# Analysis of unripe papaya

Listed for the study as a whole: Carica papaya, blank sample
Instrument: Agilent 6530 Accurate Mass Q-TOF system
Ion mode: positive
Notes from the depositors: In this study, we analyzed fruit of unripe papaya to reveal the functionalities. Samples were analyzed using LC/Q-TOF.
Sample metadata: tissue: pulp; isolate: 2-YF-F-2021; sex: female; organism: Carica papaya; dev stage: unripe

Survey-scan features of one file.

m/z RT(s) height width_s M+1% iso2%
158.966 14 5.6e3 15 - -
922.010 20 1.8e4 1 20 -
922.010 33 5.9e3 1 24 -
110.011 34 8.5e3 3 - -
922.010 50 1.6e4 1 24 -
922.010 69 1.5e4 1 - -
158.965 73 8.0e3 53 - -
922.010 73 6.4e3 2 - -
127.074 77 5.9e3 2 - -
158.965 87 7.2e3 9 9 -
922.010 91 2.8e4 1 19 -
121.051 91 8.1e3 1 - -
129.022 96 1.8e4 7 - -
170.049 96 9.6e3 7 - -
200.938 96 7.6e3 4 - -
224.989 97 3.4e4 3 - -
256.980 97 1.0e4 3 - -
243.002 97 9.1e3 5 - -
267.012 97 8.1e3 4 - -
268.947 97 8.0e3 3 - -
184.023 97 6.0e3 3 - -
384.924 97 5.6e3 3 - -
223.988 97 1.1e5 3 - -
151.035 97 1.0e5 7 - -
182.963 97 6.4e4 6 - -
168.050 97 5.8e4 7 - -
251.159 97 1.8e4 4 - -
153.033 97 1.6e4 7 - -
66.020 97 1.5e4 7 - -
255.938 97 8.0e3 3 - -
184.026 97 5.6e3 5 - -
198.940 97 4.5e4 6 - -
111.010 97 4.0e4 7 - -
110.009 97 2.0e5 7 - -
125.986 97 7.7e4 7 - -
143.001 97 4.5e4 7 6 -
239.965 97 2.6e4 4 - -
265.014 97 2.3e4 4 - -
184.961 97 2.0e4 6 16 9
214.916 97 1.4e4 6 9 -
282.029 97 1.2e4 4 - -
312.920 97 1.1e4 6 35 34
398.904 97 6.0e3 4 - -
223.990 98 1.2e5 3 - -
84.961 98 7.0e4 7 - -
224.991 98 3.7e4 3 - -
239.968 98 2.6e4 3 - -
267.015 98 8.6e3 3 - -
398.908 98 6.5e3 3 - -
127.024 98 1.1e5 7 18 -
112.007 98 3.7e4 7 - -
241.003 98 2.8e4 6 - -
152.037 98 2.0e4 7 - -
183.963 98 1.8e4 6 - -
185.065 98 1.5e4 5 21 -
169.052 98 1.2e4 7 - -
266.015 98 8.1e3 4 - -
199.942 98 7.6e3 6 - -
226.989 98 7.0e3 5 - -
384.927 98 5.5e3 3 - -
68.983 98 1.5e4 7 - -
256.982 98 1.1e4 3 - -
131.129 101 6.3e3 7 11 -
309.165 103 1.7e4 4 14 -
141.958 103 1.5e4 8 - -
147.112 103 3.3e4 4 9 -
326.126 103 2.2e4 3 16 -
130.087 103 1.1e4 4 9 -
164.073 104 3.3e4 4 10 8
156.076 104 1.4e4 3 10 -
102.055 104 8.3e3 5 - -
308.116 104 5.9e3 3 - -
318.130 104 6.8e3 4 - -
175.119 104 6.1e4 4 9 -
337.171 105 5.6e3 4 - -
189.159 105 4.7e4 4 12 1
213.073 106 8.2e3 4 - -
320.864 106 7.7e3 4 17 34
251.029 107 9.5e3 4 8 17
302.062 107 8.8e3 6 - -
526.754 108 6.9e3 4 8 45
878.576 108 5.8e3 3 55 97
290.845 108 1.4e5 3 4 30
122.924 108 1.1e5 4 2 -
206.884 108 7.0e4 3 3 23
542.728 108 6.6e4 3 8 54
626.689 108 1.6e4 3 10 59
710.650 108 1.0e4 3 10 67
546.725 108 7.4e3 3 10 18
274.871 108 7.1e3 4 - -
794.613 108 6.6e3 3 32 -
458.767 108 4.6e4 3 6 46
374.806 108 1.2e4 3 7 40
124.922 109 1.6e4 4 - -
628.773 109 2.1e4 2 12 49
460.851 109 1.9e4 2 10 41
544.808 109 1.7e4 2 12 44
292.932 110 3.6e4 2 7 22
376.892 110 2.4e4 2 8 30
546.898 110 1.1e4 1 15 35
454.983 110 6.7e3 2 18 28
714.818 110 6.1e3 2 - -
208.971 110 1.3e5 2 5 16
462.939 110 1.3e4 1 - -
378.979 110 8.3e4 1 11 23
262.067 110 3.0e4 3 9 11
222.988 110 8.2e3 2 - -
632.946 110 5.4e3 1 24 33
371.023 111 3.0e4 2 12 17
541.031 111 1.9e4 1 19 26
548.987 111 1.4e4 1 - -
392.996 111 7.3e3 2 - -
711.038 111 6.0e3 1 22 29
171.015 111 6.2e4 2 6 8
222.028 111 1.3e4 3 - -
298.992 111 5.5e3 2 - -
185.032 111 1.8e4 2 - -
276.046 111 1.2e4 2 - -
333.068 112 1.9e5 2 12 9
347.083 112 1.6e4 2 15 11
326.125 112 9.4e3 3 19 -
287.082 112 6.4e3 4 - -
337.169 112 1.0e4 3 17 -
304.075 112 8.0e3 2 16 -
224.111 112 3.7e4 4 11 -
206.101 112 1.1e4 3 14 -
393.089 112 8.2e3 5 17 -
88.043 113 9.3e3 6 - -
304.146 113 6.2e3 4 - -
133.061 113 9.1e5 5 5 1
87.056 113 6.0e4 5 - -
74.024 113 1.4e4 4 5 -
449.145 113 8.5e3 2 - -
611.187 113 7.1e3 4 43 31
220.081 113 5.6e4 6 11 3
116.034 113 4.7e4 5 6 -
184.073 114 6.5e4 5 - -
238.091 114 2.7e4 6 12 -
147.076 114 4.1e5 5 - -
130.050 114 2.4e5 6 6 1
84.045 114 1.4e4 6 - -
259.092 115 1.3e5 6 12 -
211.071 115 1.9e4 6 - -
120.066 115 1.3e4 6 7 11
295.113 115 1.1e6 6 12 2
277.103 115 2.2e5 6 13 -
725.242 115 6.8e3 5 - -
252.107 115 1.3e4 6 - -
250.098 115 8.9e3 2 - -
234.098 116 1.0e4 5 - -
497.146 116 6.6e3 3 35 22
309.129 116 5.1e5 5 - -
282.588 116 8.8e3 4 - -
283.103 116 5.4e3 3 - -
291.119 117 4.2e4 5 - -
265.104 117 2.8e4 5 - -
290.079 117 9.9e3 5 23 -
475.177 117 1.1e5 3 - -
282.107 117 3.2e4 3 - -
264.107 117 9.6e3 4 - -
200.047 117 6.1e3 1 15 -
476.173 117 3.8e4 3 23 -
230.102 117 9.7e3 4 25 -
266.124 117 1.6e6 4 12 2
248.113 117 2.0e5 4 11 -
273.102 117 2.5e4 2 - -
311.131 117 1.6e4 5 - -
382.083 117 1.1e4 2 - -
477.175 117 9.6e3 2 - -
281.073 117 6.5e3 1 21 -
418.155 117 6.0e3 3 22 -
148.063 118 1.0e5 2 6 -
247.092 118 9.3e3 4 - -
637.228 118 7.8e3 4 - -
490.173 118 2.1e4 3 22 -
446.178 119 1.2e4 1 - -
712.198 119 6.2e3 3 56 -
696.222 119 1.4e4 4 - -
704.210 119 7.1e3 5 51 -
526.161 119 5.5e3 2 35 -
264.104 119 7.4e3 3 - -
381.078 120 7.6e4 4 14 11
543.129 120 1.2e4 4 23 22
247.086 120 8.6e3 3 - -
365.103 120 6.3e3 5 - -
360.149 120 1.5e5 5 14 4
236.111 120 5.2e4 5 10 -
522.200 120 2.1e4 4 26 -
343.123 120 1.7e4 5 16 -
342.138 120 1.4e4 3 - -
922.010 120 1.1e4 1 - -
696.724 120 9.5e3 4 68 -
307.101 120 8.9e3 4 - -
533.154 120 8.0e3 6 19 -
325.111 120 7.1e4 4 - -
525.163 120 1.9e4 5 52 -
229.074 120 6.3e3 2 - -
204.085 121 1.9e4 6 - -
271.080 121 1.5e4 4 21 -
61.040 121 5.7e3 4 - -
127.039 121 9.6e4 5 8 -
198.096 121 4.3e4 6 - -
261.071 121 4.3e4 5 - -
85.028 121 4.2e4 6 6 -
219.025 121 3.1e4 5 7 -
289.089 121 3.1e4 4 - -
177.061 121 2.4e4 4 8 -
69.034 121 1.7e4 5 7 -
97.028 121 1.2e4 6 - -
326.115 121 1.1e4 4 22 -
541.140 121 8.9e3 6 - -
115.039 121 6.9e3 6 - -
138.054 121 5.3e5 5 8 1
180.085 121 7.3e4 7 8 -
145.048 121 6.0e4 6 9 -
99.044 121 1.1e4 5 - -
203.050 121 7.5e3 10 - -
163.059 122 3.4e4 6 - -
354.107 122 1.6e4 5 43 -
186.075 122 6.1e3 9 - -
146.051 122 5.8e3 7 - -
362.095 122 8.7e3 6 - -
160.095 122 7.4e3 5 - -
805.173 122 5.6e3 3 - -
116.070 122 1.2e5 5 8 -
273.582 122 8.4e3 8 14 -
325.040 122 8.1e3 6 - -
273.081 123 2.5e4 5 24 -
348.068 123 1.3e4 7 - -
70.065 124 2.9e4 5 - -
301.137 124 6.4e3 8 - -
278.120 124 2.1e4 9 - -
281.070 124 9.0e3 8 26 -
320.150 124 5.9e3 9 - -
282.087 124 2.5e4 7 - -
290.079 124 1.2e4 10 - -
200.044 124 1.2e4 12 19 -
175.106 124 9.8e5 6 8 1
337.158 125 3.6e5 9 14 -
319.147 125 3.6e4 9 - -
112.075 125 2.9e4 5 8 -
192.555 125 6.0e3 7 - -
129.101 125 1.0e4 6 - -
282.586 125 9.5e3 10 - -
114.090 125 8.6e3 5 - -
131.117 125 4.6e4 5 9 -
349.205 125 1.1e4 4 - -
192.054 125 2.1e4 9 - -
293.168 126 4.5e4 8 15 -
183.049 126 1.2e4 11 25 -
253.116 126 9.8e3 9 - -
296.131 127 4.7e4 10 - -
481.070 128 5.9e3 11 31 -
150.077 129 1.3e4 5 - -
307.147 130 1.8e4 6 17 -
297.134 130 6.6e3 10 - -
174.075 131 1.9e4 5 - -
242.086 132 8.6e3 10 - -
263.022 132 5.5e3 1 - -
249.045 132 6.7e3 7 - -
127.066 132 6.2e3 1 - -
141.958 134 6.0e3 8 - -
368.154 134 7.3e3 6 31 10
216.122 135 1.6e4 4 22 -
189.122 135 9.3e3 5 - -
280.137 136 3.9e5 3 11 2
262.128 136 1.1e5 5 13 -
388.109 136 8.0e3 5 37 -
410.163 136 6.1e3 3 24 -
146.093 136 5.9e3 4 - -
118.086 136 1.5e5 4 6 1
250.127 136 1.1e4 5 17 -
130.086 136 9.1e3 4 - -
244.119 136 5.9e3 4 - -
261.074 136 5.8e3 8 - -
308.091 136 1.0e5 4 - -
72.082 136 5.5e4 4 - -
470.140 136 2.0e4 2 - -
200.127 136 2.0e4 4 13 -
307.084 136 1.5e4 6 30 -
177.036 136 1.1e4 4 - -
314.092 136 1.0e4 4 19 -
242.135 136 9.0e3 2 22 -
356.155 136 7.2e3 4 - -
256.127 137 2.3e4 4 16 -
922.010 137 1.1e4 1 21 -
369.011 137 7.3e3 11 - -
274.092 137 2.6e4 6 - -
291.021 137 1.9e4 14 - -
243.063 137 5.3e3 4 - -
409.183 137 5.3e3 5 - -
321.963 138 9.8e3 8 - -
337.061 138 1.2e4 8 - -
293.015 138 7.0e3 13 - -
337.161 138 1.5e4 7 - -
226.144 139 5.1e4 7 15 2
309.125 139 1.3e4 4 - -
229.974 139 8.3e3 7 - -
295.114 139 1.6e4 5 - -
206.066 139 1.1e4 6 - -
242.088 142 5.6e3 6 - -
303.021 142 8.5e3 8 28 29
295.116 143 1.2e4 6 - -
274.092 144 1.3e4 4 - -
210.027 144 5.3e3 4 - -
309.130 144 7.6e3 5 - -
321.965 145 5.8e3 4 - -
251.068 145 5.8e3 3 - -
312.113 146 6.0e3 11 - -
180.088 147 1.0e4 7 - -
251.072 147 6.3e3 4 - -
337.160 147 5.7e3 2 - -
337.060 147 7.2e3 4 30 -
229.974 147 8.7e3 2 - -
337.064 147 8.2e3 4 26 -
229.977 148 7.7e3 4 - -
266.121 149 1.3e4 2 - -
262.126 149 7.2e3 2 - -
291.017 149 1.2e4 2 23 41
175.106 149 1.1e4 2 - -
229.973 149 8.0e3 2 - -
229.976 150 7.6e3 5 - -
309.130 150 6.2e3 2 - -
295.111 150 9.3e3 2 - -
308.094 150 9.5e3 2 - -
295.114 150 8.6e3 7 - -
337.065 150 6.6e3 2 28 -
266.126 151 1.2e4 2 - -
133.060 151 7.2e3 18 - -
127.037 151 7.5e3 24 - -
175.106 153 7.8e3 2 - -
198.097 153 6.9e3 6 - -
256.105 153 7.8e3 7 - -
127.071 154 7.5e3 35 - -
266.122 154 1.3e4 4 - -
266.124 155 1.2e4 11 15 -
256.109 155 7.0e3 10 - -
922.010 159 2.3e4 1 19 -
121.051 159 5.4e3 1 - -
180.087 161 8.1e3 18 10 -
198.097 161 7.8e3 5 - -
145.049 161 5.4e3 9 - -
110.009 162 6.3e3 11 - -
295.116 164 5.4e3 2 - -
206.066 164 6.2e3 10 - -
110.011 164 6.2e3 2 - -
308.090 165 3.4e4 8 - -
266.123 165 7.6e3 7 - -
226.144 166 1.0e4 15 - -
141.959 166 1.0e4 18 - -
256.115 166 5.6e3 4 - -
158.966 168 5.7e3 18 - -
274.091 170 1.0e4 10 - -
110.010 170 6.6e3 5 - -
127.071 171 6.9e3 3 - -
127.035 171 6.2e3 7 - -
130.050 172 9.5e3 3 - -
110.014 173 6.3e3 1 - -
141.962 173 9.6e3 2 - -
130.053 173 9.3e3 2 12 -
314.115 177 7.4e3 3 17 -
175.033 177 7.2e3 2 - -
226.155 177 9.4e4 2 14 -
268.118 177 1.7e4 2 - -
139.009 177 5.7e3 3 - -
130.056 178 3.5e4 3 9 -
344.150 178 2.3e4 3 - -
136.081 178 1.4e4 3 - -
210.073 178 1.2e4 2 15 -
250.052 178 1.1e4 2 - -
129.024 178 9.3e3 3 - -
202.153 178 9.9e4 2 12 -
182.088 178 7.5e4 3 - -
294.165 178 2.5e5 2 14 -
165.061 178 1.5e4 3 - -
203.154 178 1.1e4 2 - -
277.155 178 9.6e3 2 - -
182.092 178 7.2e4 2 11 -
276.154 179 6.6e4 2 14 -
110.014 180 5.8e3 4 - -
86.096 180 4.4e4 3 - -
132.103 181 1.9e5 2 7 -
922.010 183 5.7e3 1 - -
110.009 184 7.1e3 6 - -
141.959 185 9.3e3 6 - -
127.072 185 6.2e3 9 - -
228.160 187 5.8e4 5 16 2
158.965 190 5.4e3 12 - -
294.152 191 1.6e4 3 - -
127.071 191 6.1e3 9 - -
133.105 194 1.2e4 5 - -
132.102 195 1.7e5 5 - -
86.098 195 3.6e4 5 - -
228.159 201 3.0e4 6 15 -
922.010 202 2.9e4 1 21 4
121.051 202 1.2e4 1 - -
184.060 203 5.7e3 6 - -
158.965 209 5.9e3 16 - -
158.965 219 6.4e3 6 - -
110.009 221 8.5e3 43 - -
